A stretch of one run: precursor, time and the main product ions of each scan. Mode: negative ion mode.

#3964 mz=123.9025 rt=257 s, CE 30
- 40.4072 <9>
- 41.4332 <10>
- 45.4786 <11>
- 94.0302 <13>
- 123.9026 <100>

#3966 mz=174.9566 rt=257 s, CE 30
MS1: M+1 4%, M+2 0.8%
- 44.9984 <20>
- 112.0491 <2>
- 118.9668 <9>
- 130.0242 <1>
- 130.0596 <3>
- 146.9617 <100>
- 156.9455 <1>
- 174.9564 <9>

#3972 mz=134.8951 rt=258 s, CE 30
- 134.0252 <6>
- 134.0476 <11>
- 134.8661 <6>
- 134.8953 <100>
- 135.0307 <4>
- 135.0453 <5>

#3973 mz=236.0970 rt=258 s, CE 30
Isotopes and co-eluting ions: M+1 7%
- 56.6853 <59>
- 56.8369 <66>
- 60.5424 <68>
- 67.1845 <78>
- 68.0541 <72>
- 170.1027 <77>
- 236.0976 <100>

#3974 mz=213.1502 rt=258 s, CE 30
- 62.5411 <35>
- 88.7450 <31>
- 102.8832 <41>
- 213.1510 <100>

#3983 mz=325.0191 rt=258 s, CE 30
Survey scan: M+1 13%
- 50.3717 <100>
- 54.2778 <95>
- 63.4498 <87>
- 154.9463 <96>
- 214.8462 <89>

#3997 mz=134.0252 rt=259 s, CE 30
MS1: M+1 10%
- 51.5144 <7>
- 55.6458 <7>
- 65.8262 <6>
- 68.4565 <7>
- 78.5903 <7>
- 91.4254 <8>
- 104.9581 <6>
- 113.5936 <7>
- 134.0252 <100>

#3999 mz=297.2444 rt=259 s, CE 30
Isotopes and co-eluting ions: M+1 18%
- 55.2168 <17>
- 75.1734 <16>
- 84.5630 <16>
- 92.1345 <18>
- 108.0451 <15>
- 297.2464 <100>

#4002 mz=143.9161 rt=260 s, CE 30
- 46.4949 <7>
- 97.6447 <7>
- 99.9261 <100>
- 109.3043 <7>
- 143.9166 <32>

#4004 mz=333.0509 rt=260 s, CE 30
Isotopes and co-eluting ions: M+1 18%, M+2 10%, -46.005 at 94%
- 60.2153 <21>
- 113.9738 <19>
- 150.3080 <18>
- 154.9480 <100>
- 214.1256 <17>

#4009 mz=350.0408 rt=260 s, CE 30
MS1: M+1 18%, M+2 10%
- 61.9887 <100>
- 68.8670 <55>
- 71.2533 <44>
- 73.2840 <47>
- 80.6873 <49>
- 95.3039 <44>
- 103.7043 <45>
- 196.1425 <53>
- 199.7961 <50>
- 207.4645 <52>
- 268.6905 <47>
- 270.4812 <53>

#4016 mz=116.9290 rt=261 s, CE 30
- 73.0298 <1>
- 99.9262 <2>
- 116.9290 <100>

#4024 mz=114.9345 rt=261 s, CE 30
- 41.4576 <6>
- 87.4537 <7>
- 114.9347 <100>

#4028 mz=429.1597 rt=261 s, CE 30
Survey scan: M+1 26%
- 92.1133 <74>
- 116.9295 <100>
- 293.0470 <81>
- 375.1265 <75>

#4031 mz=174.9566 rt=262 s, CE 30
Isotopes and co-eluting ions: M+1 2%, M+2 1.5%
- 44.9984 <19>
- 111.0453 <1>
- 112.0492 <2>
- 118.9669 <9>
- 130.0239 <2>
- 130.0598 <4>
- 146.9617 <100>
- 155.9479 <1>
- 174.9567 <7>

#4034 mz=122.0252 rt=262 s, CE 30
- 94.0305 <18>
- 122.0251 <100>

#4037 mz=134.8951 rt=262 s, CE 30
- 67.0535 <2>
- 134.8952 <100>

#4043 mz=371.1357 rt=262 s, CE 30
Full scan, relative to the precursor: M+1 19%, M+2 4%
- 65.1057 <82>
- 91.7971 <100>
- 202.9448 <99>

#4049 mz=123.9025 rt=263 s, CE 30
- 55.9552 <10>
- 94.0305 <24>
- 123.9025 <100>

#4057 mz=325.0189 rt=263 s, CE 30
- 50.0535 <16>
- 132.9553 <14>
- 171.1036 <25>
- 209.1180 <100>
- 237.1508 <22>
- 307.1920 <20>

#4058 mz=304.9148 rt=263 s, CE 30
- 66.6446 <35>
- 105.2297 <30>
- 109.7272 <33>
- 174.9571 <100>
- 197.5283 <35>
- 226.5843 <35>

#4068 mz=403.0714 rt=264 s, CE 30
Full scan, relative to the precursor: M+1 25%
- 116.9291 <100>
- 174.9565 <47>
- 399.0797 <33>

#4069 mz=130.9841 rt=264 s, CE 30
- 44.0654 <42>
- 60.9517 <48>
- 68.9986 <96>
- 92.9535 <39>
- 102.9890 <100>
- 110.9710 <42>

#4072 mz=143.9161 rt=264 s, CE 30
- 54.8909 <6>
- 66.9092 <7>
- 99.9261 <100>
- 143.9162 <24>

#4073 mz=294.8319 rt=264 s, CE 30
- 276.8221 <100>

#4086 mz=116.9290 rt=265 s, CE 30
- 73.0298 <1>
- 99.9261 <2>
- 116.9290 <100>

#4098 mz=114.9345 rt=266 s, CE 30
- 51.2126 <7>
- 69.3363 <9>
- 102.9894 <13>
- 107.2583 <8>
- 107.6137 <7>
- 114.9346 <100>

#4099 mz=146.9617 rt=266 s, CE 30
- 44.9982 <55>
- 96.9155 <53>
- 102.9338 <67>
- 118.9672 <100>
- 141.8637 <50>

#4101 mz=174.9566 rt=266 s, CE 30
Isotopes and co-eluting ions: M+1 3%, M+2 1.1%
- 44.9984 <20>
- 85.0296 <2>
- 86.0333 <1>
- 111.0459 <1>
- 112.0490 <4>
- 118.9669 <10>
- 130.0234 <1>
- 130.0598 <4>
- 146.9618 <100>
- 155.9474 <1>
- 156.9446 <1>
- 174.9564 <8>

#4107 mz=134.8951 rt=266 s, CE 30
- 134.0478 <6>
- 134.8663 <7>
- 134.8952 <100>
- 135.0314 <2>

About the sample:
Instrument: Thermo Orbitrap Exploris 120
Preparation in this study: Milk culture extracted with methanol and methyl tert-butyl ether, filtered 0.22 um; reversed-phase UHPLC (HSS T3) on Orbitrap, full scan m/z 70-1050, positive and negative ESI; Compound Discoverer.
Material: sterilized milk culture
Method: negative ion mode
Strain: isolate BR2
Group: thermophile
Treatment: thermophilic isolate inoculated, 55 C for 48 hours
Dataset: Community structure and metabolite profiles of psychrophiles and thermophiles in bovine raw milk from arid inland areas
